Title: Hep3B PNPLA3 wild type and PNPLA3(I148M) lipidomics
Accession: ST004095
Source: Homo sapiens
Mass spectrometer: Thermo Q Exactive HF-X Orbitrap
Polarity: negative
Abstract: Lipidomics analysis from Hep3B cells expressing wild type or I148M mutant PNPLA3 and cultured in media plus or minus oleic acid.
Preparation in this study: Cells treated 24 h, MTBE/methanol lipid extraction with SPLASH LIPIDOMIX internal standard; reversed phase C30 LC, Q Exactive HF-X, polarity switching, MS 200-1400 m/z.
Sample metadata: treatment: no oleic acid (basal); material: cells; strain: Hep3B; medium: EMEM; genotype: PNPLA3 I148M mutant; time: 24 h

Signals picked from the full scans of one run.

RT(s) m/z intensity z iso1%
735 813.597 1.6e6 1 50
735 899.566 1.1e6 1 47
735 901.580 4.9e5 1 47
736 836.545 2.4e6 1 54
739 248.960 2.5e6 1 5
741 842.593 1.5e6 - -
742 793.629 7.1e5 - -
743 754.540 1.3e6 1 47
743 838.598 4.1e5 1 58
746 904.608 1.6e6 1 58
746 843.595 1.1e6 1 34
747 775.598 1.2e7 1 49
747 715.575 7.1e5 1 34
748 878.592 6.7e6 1 54
748 676.514 8.4e5 1 43
749 880.607 6.3e6 1 53
749 913.581 3.4e6 1 48
749 608.526 2.2e6 1 37
749 778.561 1.2e8 1 46
749 740.524 4.7e6 1 52
749 718.540 3.4e6 1 45
749 846.549 2.4e6 1 50
749 1512.120 1.8e6 1 99
751 1538.137 5.3e6 1 86
751 906.623 9.5e5 1 60
752 793.557 2.2e6 - -
753 887.566 6.7e6 1 53
753 804.647 2.1e6 1 42
754 767.544 3.2e6 - -
754 811.268 7.0e5 - -
755 804.577 3.0e8 1 49
755 816.554 5.0e6 1 50
755 873.567 2.3e6 - -
755 797.968 7.4e5 - -
755 214.487 6.3e5 - -
755 804.182 5.8e5 2 147
755 201.143 5.7e5 - -
755 201.149 5.4e5 - -
755 1632.139 4.7e5 1 90
755 1564.152 9.8e6 1 95
755 934.535 6.5e5 - -
756 821.568 4.1e5 1 53
757 872.563 4.4e6 - -
757 745.558 3.2e6 1 35
757 875.567 1.1e6 1 43
757 794.550 7.7e5 - -
757 804.136 7.2e5 1 61
758 790.540 5.2e7 1 51
758 1550.117 1.9e6 1 100
758 770.572 1.3e6 - -
758 858.527 5.4e5 1 55
758 834.602 4.3e5 - -
758 935.539 4.0e5 - -
759 874.572 7.9e5 - -
759 1576.132 5.7e5 1 81
760 1590.168 3.1e6 1 110
760 772.596 5.1e5 1 60
761 690.508 2.3e6 1 43
761 833.601 2.3e6 - -
762 754.541 9.0e5 - -
762 1616.183 7.0e5 - -
762 830.592 7.6e7 1 50
762 771.574 9.1e5 - -
762 890.582 6.0e5 - -
762 937.612 5.4e5 1 56
763 898.580 1.5e6 1 55
764 818.571 2.5e6 1 51
764 838.560 2.2e6 1 54
764 1617.186 6.2e5 1 55
765 830.685 4.9e5 - -
765 802.616 4.4e5 - -
767 748.529 5.8e5 - -
768 863.566 4.1e6 1 54
768 1476.100 1.5e6 1 92
768 801.614 1.2e6 - -
768 584.526 7.0e5 - -
768 813.548 5.0e5 - -
769 716.524 7.1e7 1 45
769 784.512 1.3e6 1 55
769 1434.053 6.0e5 1 79
769 792.578 6.4e5 1 50
770 1502.116 2.0e6 1 97
770 1460.070 9.5e5 1 94
773 742.540 1.1e8 1 46
773 880.608 2.7e6 1 54
773 901.581 9.0e5 1 63
773 742.170 3.9e5 1 50
774 810.527 2.5e6 1 50
774 1486.084 1.1e6 1 86
774 1528.128 8.9e5 1 101
774 1008.900 7.4e5 1 30
775 872.499 4.9e5 1 42
775 854.592 1.3e7 1 55
775 581.527 8.6e5 - -
777 1510.084 1.2e6 1 83
777 860.542 4.2e5 1 58
777 862.560 4.0e5 - -
778 792.554 1.8e7 1 50
778 1096.856 5.3e5 1 49
778 1484.069 4.7e5 1 95
780 1027.866 4.4e6 1 67
780 1552.132 9.5e5 1 79
780 1560.100 5.8e5 1 134
780 214.484 4.5e5 - -
780 1576.130 4.5e5 1 107
781 729.616 1.4e6 - -
781 1526.117 1.3e6 1 105
781 1095.853 8.4e5 - -
781 760.396 7.3e5 - -
781 772.759 7.3e5 - -
781 766.540 2.9e8 1 49
781 1534.084 8.0e6 1 96
781 749.533 1.2e6 1 39
781 896.496 9.9e5 1 49
781 766.160 9.4e5 2 52
781 725.642 9.4e5 - -
781 915.595 7.4e5 1 60
781 880.528 4.4e5 1 70
782 788.545 1.3e7 1 50
782 834.527 6.3e6 1 43
782 889.582 2.2e6 1 55
782 1007.898 1.2e6 1 87
782 1556.076 9.0e5 1 121
782 767.941 4.1e5 - -
783 730.619 6.2e5 - -
784 775.550 2.5e6 1 51
784 596.526 6.4e5 1 59
784 913.581 5.1e5 1 48
785 746.613 9.4e5 - -
785 726.646 4.8e5 - -
786 584.525 6.5e5 1 41
788 860.542 5.4e5 1 59
788 826.561 4.7e5 1 55
788 856.606 4.5e6 1 49
791 814.560 9.9e5 1 49
793 898.579 8.4e5 1 50
795 863.566 5.8e5 - -
796 742.540 3.6e7 1 46
796 730.540 1.4e6 - -
797 810.527 1.7e6 1 47
798 1480.889 5.6e5 1 72
802 889.581 9.6e6 1 51
802 957.569 4.6e5 1 47
803 813.597 1.6e6 - -
803 797.603 9.5e5 1 50
803 793.629 7.0e5 1 52
804 1277.809 1.0e6 1 81
805 774.545 2.1e6 1 55
805 754.539 1.5e6 1 46
810 780.555 1.1e6 1 51
812 792.578 1.6e6 1 47
813 1124.731 4.7e5 1 66
815 762.566 4.5e5 1 50
817 915.597 5.1e5 1 57
818 756.555 3.5e6 1 47
818 844.608 2.9e6 - -
818 846.614 4.7e5 1 23
819 818.593 5.6e6 1 52
819 794.570 1.9e6 1 44
819 792.554 3.9e6 1 52
819 700.529 6.8e5 1 46
819 788.583 4.6e5 - -
820 768.555 2.0e7 1 49
820 845.611 1.5e6 - -
820 836.542 1.1e6 1 49
821 730.540 5.7e6 1 41
821 882.623 1.3e6 1 52
821 1176.762 5.5e5 1 69
823 726.545 5.4e5 1 43
826 820.597 1.0e6 - -
828 1261.815 5.9e5 1 62
828 821.593 4.7e5 1 27
830 750.545 2.8e6 1 48
832 888.625 4.0e5 1 63
833 780.555 2.8e6 1 49
834 1150.747 5.8e5 1 68
835 610.542 4.0e6 1 43
835 678.529 3.4e6 1 42
836 776.550 4.5e5 - -
838 764.581 4.0e5 - -
839 248.960 4.3e6 - -
839 790.597 1.2e6 1 49
841 1235.799 7.2e5 1 75
841 226.978 4.5e5 1 6
848 794.571 8.8e6 1 51
848 862.559 5.8e5 1 54
849 844.584 1.2e6 1 55
850 836.542 1.0e6 1 46
850 814.601 9.0e5 1 25
850 891.596 5.3e5 1 60
851 768.555 1.5e7 1 48
851 793.630 6.3e5 1 53
851 1397.851 4.9e5 1 78
854 704.545 1.0e6 1 47
855 829.644 3.0e6 1 53
855 636.557 1.4e6 1 42
855 844.605 4.0e5 - -
857 756.555 1.2e6 1 50
858 803.629 3.4e6 1 47
859 818.568 7.9e5 1 63
860 820.586 4.9e6 1 52
862 800.626 6.7e5 1 51
863 718.539 2.7e6 1 42
863 926.610 6.7e5 - -
864 874.579 6.4e5 1 50
865 770.571 1.7e7 1 49
865 806.592 1.3e7 1 45
865 858.623 1.2e7 1 55
865 855.660 8.3e6 1 53
865 838.558 7.9e5 1 53
865 888.624 5.8e5 1 49
865 832.608 3.1e7 1 50
865 900.595 1.6e6 1 53
865 923.646 4.1e5 1 69
869 744.555 5.7e7 1 47
869 812.542 2.8e6 1 48
869 1532.162 5.7e5 1 95
869 874.513 4.3e5 1 54
870 852.657 7.7e5 1 53
870 1490.114 4.5e5 1 96
870 880.529 4.1e5 1 55
871 609.557 1.2e6 1 46
871 917.614 5.1e5 1 48
872 820.586 4.4e6 1 51
872 1381.856 1.5e6 1 72
872 782.571 1.1e6 1 56
872 776.559 3.9e5 1 58
874 1194.773 1.5e6 1 68
877 846.600 5.3e5 1 67
879 677.545 8.2e5 1 41
882 794.571 4.8e6 1 50
883 829.644 3.6e6 1 52
883 797.601 9.6e5 - -
883 826.641 6.0e5 1 64
885 1355.840 8.4e5 1 74
888 842.591 6.8e5 1 62
889 884.638 4.4e5 - -
897 1178.778 3.7e6 1 68
897 1246.765 4.1e5 1 70
900 816.576 6.8e5 1 53
902 770.571 5.7e6 1 48
903 843.660 2.3e6 1 53
903 1482.904 5.1e5 1 92
903 838.558 4.8e5 1 48
904 1381.857 3.9e5 1 82
905 802.576 1.0e6 1 53
908 1279.825 1.1e6 1 77
909 293.176 5.0e5 1 19
909 613.505 4.2e5 1 40
909 467.447 4.2e5 1 32
910 248.960 1.2e7 1 5
910 1152.763 2.2e6 1 65
910 639.521 8.8e5 1 47
911 384.935 4.8e5 - -
917 796.587 1.1e6 - -
917 758.571 5.2e5 1 54
919 822.602 1.1e6 1 50
920 870.668 1.5e6 1 50
920 728.561 4.4e5 1 50
923 817.645 9.0e5 1 53
923 1466.909 5.1e5 1 100
924 846.624 4.3e5 - -
928 778.576 2.0e6 1 49
929 1178.778 8.9e5 1 72
930 732.576 2.8e6 1 47
930 664.589 2.2e6 1 45
930 1263.830 1.3e6 1 73
932 890.639 5.4e5 1 51
935 706.561 1.7e6 1 45
935 638.573 1.7e6 1 44
938 843.660 1.5e6 1 53
939 872.617 7.3e5 1 63
940 707.595 1.0e6 1 46
940 680.576 9.7e5 1 49
940 782.611 4.3e5 - -
941 690.604 1.5e7 1 50
941 758.592 1.3e7 1 48
941 644.598 8.5e5 1 47
942 808.667 4.4e5 1 49
943 854.673 7.1e6 1 55
943 922.660 1.3e6 1 58
943 713.620 9.9e5 1 53
944 638.573 2.3e6 1 48
944 706.561 2.0e6 1 45
945 797.602 9.9e5 - -
945 781.608 8.2e5 - -
946 925.663 2.1e6 1 60
946 813.598 1.9e6 1 54
946 793.629 8.4e5 1 56
946 798.658 4.5e5 1 32
946 857.676 2.7e7 1 53
946 725.641 6.3e5 - -
946 993.650 5.6e5 1 57
948 797.655 9.1e5 - -
950 772.586 3.7e6 1 44
951 798.603 2.2e6 1 47
952 846.601 1.0e6 1 59
952 1166.778 9.8e5 1 68
953 664.589 7.0e6 1 49
953 732.576 5.2e6 1 50
953 1409.888 4.4e5 1 65
953 618.583 4.3e5 1 47
955 828.657 4.3e6 1 53
955 896.644 9.3e5 1 52
956 1222.803 4.3e5 1 73
958 848.617 2.1e6 1 54
961 860.639 1.3e6 1 54
961 886.655 8.8e5 1 55
961 899.647 7.5e5 - -
962 831.660 8.8e6 1 51
963 900.650 4.0e5 1 32
968 678.604 3.4e6 1 50
968 1383.872 2.1e6 1 75
968 705.576 6.0e5 1 42
968 637.589 5.6e5 1 43
968 1451.860 3.9e5 1 77
969 746.590 3.3e6 1 48
969 834.623 6.1e5 1 53
971 822.602 3.4e6 1 54
971 854.673 1.6e6 1 54
971 1196.789 1.1e6 1 62
971 776.602 4.5e5 1 33
971 922.660 4.1e5 1 56
973 1206.810 7.8e5 1 75
980 859.686 2.1e6 1 36
980 652.589 9.4e5 1 43
980 720.576 9.2e5 1 44
980 704.620 5.1e5 1 46
980 926.666 4.1e5 1 47
981 857.676 8.1e6 - -
982 844.607 5.9e5 1 57
982 746.615 4.7e5 - -
988 1180.794 4.5e6 1 67
988 1248.780 6.3e5 1 75
990 692.620 4.7e5 1 44
991 871.691 6.0e5 - -
992 678.604 2.3e6 1 46
992 842.673 1.5e6 1 51
992 746.588 9.4e5 1 49
998 756.592 4.3e5 1 51
1002 692.620 3.1e7 1 48
1002 760.607 1.9e7 1 49
1002 682.591 2.1e6 1 50
1002 709.610 1.9e6 1 47
1002 646.614 1.6e6 1 49
1002 676.625 8.0e5 1 51
1002 746.613 7.0e5 - -
1003 744.613 4.4e5 - -
1003 1018.742 4.1e5 1 72
1005 845.676 3.4e6 - -
1005 806.602 9.3e5 1 57
1006 1011.871 6.4e5 1 66
1006 836.617 4.2e5 1 49
1007 1079.858 4.5e5 1 71
1008 846.679 1.8e6 1 29
1008 872.684 1.4e6 1 54
1010 882.704 1.8e6 1 58
1011 718.597 4.5e5 1 44
1012 650.610 6.6e5 1 46
1013 666.605 9.1e6 1 45
1013 734.592 6.7e6 1 49
1013 656.576 9.2e5 1 44
1013 683.595 8.3e5 1 44
1013 620.598 4.8e5 1 44
1015 718.636 5.5e5 1 50
1015 786.625 4.6e5 1 50
1018 826.634 1.3e6 1 50
1023 874.634 1.5e6 1 53
1025 856.689 1.2e7 1 57
1025 924.676 2.8e6 1 55
1025 810.682 7.4e5 1 51
1025 846.667 6.1e5 1 54
1025 873.677 4.9e5 1 50
1026 692.620 2.0e7 1 49
1026 760.608 1.4e7 1 52
1027 885.707 2.0e6 1 57
1027 709.611 1.4e6 1 44
1027 682.591 1.4e6 1 54
1027 646.614 1.2e6 1 40
1027 806.598 6.3e5 1 67
1034 774.623 8.9e5 1 52
1034 706.636 1.1e6 1 49
1036 888.670 5.2e5 1 61
1037 850.633 3.0e6 1 53
1037 914.686 4.7e5 1 59
1039 927.679 1.4e6 1 56
1039 876.646 4.9e5 1 62
1040 859.691 1.3e7 1 54
1040 1011.871 1.1e6 1 75
1040 799.668 4.3e5 1 58
1041 800.618 1.9e6 1 49
1041 1079.858 8.0e5 1 66
1043 1208.825 6.8e5 1 75
1046 680.620 4.3e6 1 47
1046 748.607 3.3e6 1 48
1047 826.633 5.4e5 1 58
1049 1310.120 4.1e5 1 90
1058 706.636 5.9e5 1 44
1058 774.623 4.3e5 1 56
1059 852.649 4.4e5 1 58
